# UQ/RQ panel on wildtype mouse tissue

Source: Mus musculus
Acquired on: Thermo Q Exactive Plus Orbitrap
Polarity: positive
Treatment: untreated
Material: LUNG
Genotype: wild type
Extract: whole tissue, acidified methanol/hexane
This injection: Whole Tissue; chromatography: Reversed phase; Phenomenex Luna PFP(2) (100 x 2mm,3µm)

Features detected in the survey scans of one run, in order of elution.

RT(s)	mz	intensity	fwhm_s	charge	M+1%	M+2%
638	835.602	3.2e4	5	-	-	-
639	772.596	4.3e4	2	-	-	-
641	822.615	4.0e4	35	-	-	-
641	886.555	2.4e4	7	-	-	-
641	772.579	3.7e4	2	-	-	-
642	815.577	3.7e4	1	-	-	-
643	793.576	3.9e4	34	-	-	-
643	835.628	4.0e4	3	-	-	-
644	815.556	4.7e4	1	1	59	-
644	883.522	2.4e4	17	-	-	-
644	719.558	3.1e4	9	-	-	-
645	772.579	4.1e4	2	-	-	-
645	815.574	3.9e4	1	1	61	-
645	835.605	3.7e4	1	-	-	-
646	876.562	2.5e4	10	-	-	-
646	788.644	2.3e4	5	-	-	-
646	815.558	3.6e4	1	-	-	-
646	835.629	3.4e4	1	-	-	-
646	772.596	4.4e4	7	-	-	-
646	785.575	5.4e4	4	-	-	-
648	788.540	6.2e4	15	-	-	-
648	835.627	3.4e4	1	-	-	-
649	835.604	3.5e4	4	-	-	-
649	795.581	2.3e4	2	-	-	-
649	772.579	4.2e4	2	-	-	-
649	818.596	3.4e4	14	-	-	-
650	785.588	4.8e4	2	-	-	-
650	883.518	2.5e4	6	-	-	-
651	815.575	3.6e4	3	-	-	-
651	816.552	2.5e4	2	-	-	-
651	822.617	4.2e4	30	-	-	-
651	785.573	4.8e4	2	-	-	-
651	719.556	2.7e4	8	-	-	-
651	745.557	3.2e4	26	-	-	-
654	835.631	3.4e4	4	-	-	-
655	785.574	5.0e4	14	-	-	-
655	885.540	3.0e4	3	-	-	-
656	771.562	2.7e4	1	-	-	-
656	719.550	2.7e4	2	-	-	-
657	770.581	6.2e4	2	-	-	-
657	788.519	5.2e4	1	-	-	-
657	834.483	5.0e4	7	1	66	-
658	892.460	3.3e4	9	-	-	-
658	884.507	2.6e4	11	-	-	-
658	824.450	2.5e4	2	1	76	74
658	943.487	3.4e4	7	-	-	-
658	824.441	2.4e4	5	1	77	-
658	780.449	2.4e4	7	-	-	-
659	894.464	2.7e4	10	1	67	-
659	805.446	3.5e4	8	-	-	-
659	893.459	2.9e4	9	-	-	-
660	781.449	2.3e4	9	-	-	-
660	811.648	3.2e4	1	-	-	-
660	804.430	2.8e4	1	-	-	-
660	944.487	3.0e4	9	-	-	-
660	719.552	2.4e4	2	-	-	-
661	835.464	4.5e4	5	-	-	-
661	825.445	2.4e4	5	-	-	-
661	885.521	2.9e4	5	-	-	-
663	788.541	5.3e4	6	-	-	-
663	719.559	2.8e4	3	-	-	-
663	886.529	2.3e4	6	-	-	-
663	841.583	2.5e4	5	-	-	-
664	815.558	3.6e4	10	-	-	-
665	811.620	3.7e4	1	-	-	-
665	835.488	2.9e4	4	-	-	-
665	818.600	2.4e4	7	-	-	-
666	885.542	2.5e4	2	-	-	-
666	811.651	3.8e4	1	-	-	-
667	815.568	3.4e4	2	-	-	-
667	832.588	3.2e4	1	1	52	-
667	794.581	4.5e4	6	-	-	-
668	719.557	2.6e4	3	-	-	-
668	885.547	2.6e4	7	-	-	-
668	832.611	4.2e4	1	-	-	-
668	785.571	4.3e4	2	-	-	-
668	815.556	3.2e4	1	-	-	-
668	762.506	2.7e4	6	-	-	-
669	902.592	2.3e4	3	-	-	-
669	874.485	2.5e4	17	1	77	-
669	772.595	4.6e4	20	-	-	-
669	719.552	2.5e4	1	-	-	-
670	719.560	2.4e4	7	-	-	-
670	787.598	6.2e4	9	-	-	-
670	772.579	4.3e4	2	-	-	-
671	785.568	4.1e4	19	-	-	-
671	832.589	3.6e4	10	-	-	-
672	816.539	2.6e4	2	-	-	-
672	822.595	3.0e4	2	-	-	-
672	771.562	2.5e4	3	-	-	-
672	815.696	4.3e4	19	-	-	-
673	815.574	4.0e4	7	-	-	-
673	762.522	3.0e4	1	-	-	-
673	884.517	2.3e4	10	-	-	-
673	770.560	5.8e4	14	-	-	-
673	772.597	5.0e4	6	-	-	-
673	835.606	3.9e4	37	-	-	-
673	762.506	2.5e4	3	-	-	-
674	811.650	4.5e4	6	-	-	-
674	818.598	2.6e4	1	-	-	-
